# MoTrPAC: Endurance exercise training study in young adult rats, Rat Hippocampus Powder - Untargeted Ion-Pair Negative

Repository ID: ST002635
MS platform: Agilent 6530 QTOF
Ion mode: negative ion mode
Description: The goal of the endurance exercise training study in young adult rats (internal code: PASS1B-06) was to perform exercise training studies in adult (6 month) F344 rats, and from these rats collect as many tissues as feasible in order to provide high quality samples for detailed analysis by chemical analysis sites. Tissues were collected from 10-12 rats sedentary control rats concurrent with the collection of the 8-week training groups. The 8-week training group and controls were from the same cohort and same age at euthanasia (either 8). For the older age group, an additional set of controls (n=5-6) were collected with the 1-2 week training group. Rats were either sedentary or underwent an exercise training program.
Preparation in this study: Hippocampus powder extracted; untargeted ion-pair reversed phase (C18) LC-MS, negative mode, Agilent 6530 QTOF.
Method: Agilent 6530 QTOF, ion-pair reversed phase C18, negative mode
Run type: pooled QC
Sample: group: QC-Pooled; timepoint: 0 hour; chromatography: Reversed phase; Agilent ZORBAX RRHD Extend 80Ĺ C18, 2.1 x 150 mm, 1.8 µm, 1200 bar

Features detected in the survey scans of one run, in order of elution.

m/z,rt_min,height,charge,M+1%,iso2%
984.531,14.84,1.2e3,-,-,-
692.212,14.84,1.2e3,-,-,-
592.256,14.84,1.0e3,-,-,-
811.537,14.84,1.0e3,-,-,-
557.342,14.85,4.9e3,1,43,-
411.135,14.85,4.9e3,-,-,-
552.290,14.85,4.5e3,1,44,-
658.368,14.85,4.3e3,1,54,26
809.539,14.85,4.3e3,-,-,-
834.445,14.85,2.7e3,1,41,-
721.360,14.85,2.2e3,-,-,-
493.301,14.85,2.1e3,-,-,-
953.425,14.85,2.1e3,1,57,-
664.239,14.85,2.1e3,-,-,-
130.934,14.85,1.9e3,-,-,-
496.105,14.85,1.8e3,-,-,-
495.296,14.85,1.6e3,-,-,-
843.249,14.85,1.5e3,-,-,-
450.229,14.85,1.5e3,-,-,-
577.100,14.85,1.3e3,-,-,-
732.568,14.85,1.1e3,-,-,-
471.967,14.85,1.1e3,-,-,-
1177.949,14.85,1.1e3,-,-,-
571.148,14.85,1.0e3,-,-,-
928.019,14.87,4.4e3,1,32,-
673.307,14.87,2.9e3,1,55,-
826.407,14.87,2.9e3,-,-,-
699.400,14.87,2.6e3,1,46,-
533.248,14.87,2.6e3,-,-,-
554.260,14.87,2.5e3,-,-,-
489.153,14.87,2.3e3,-,-,-
848.391,14.87,2.0e3,-,-,-
933.359,14.87,1.6e3,-,-,-
1089.910,14.87,1.5e3,-,-,-
818.436,14.87,1.3e3,-,-,-
1010.069,14.87,1.3e3,-,-,-
928.223,14.87,1.2e3,1,77,-
656.783,14.87,1.2e3,-,-,-
659.292,14.87,1.1e3,-,-,-
592.209,14.87,1.1e3,-,-,-
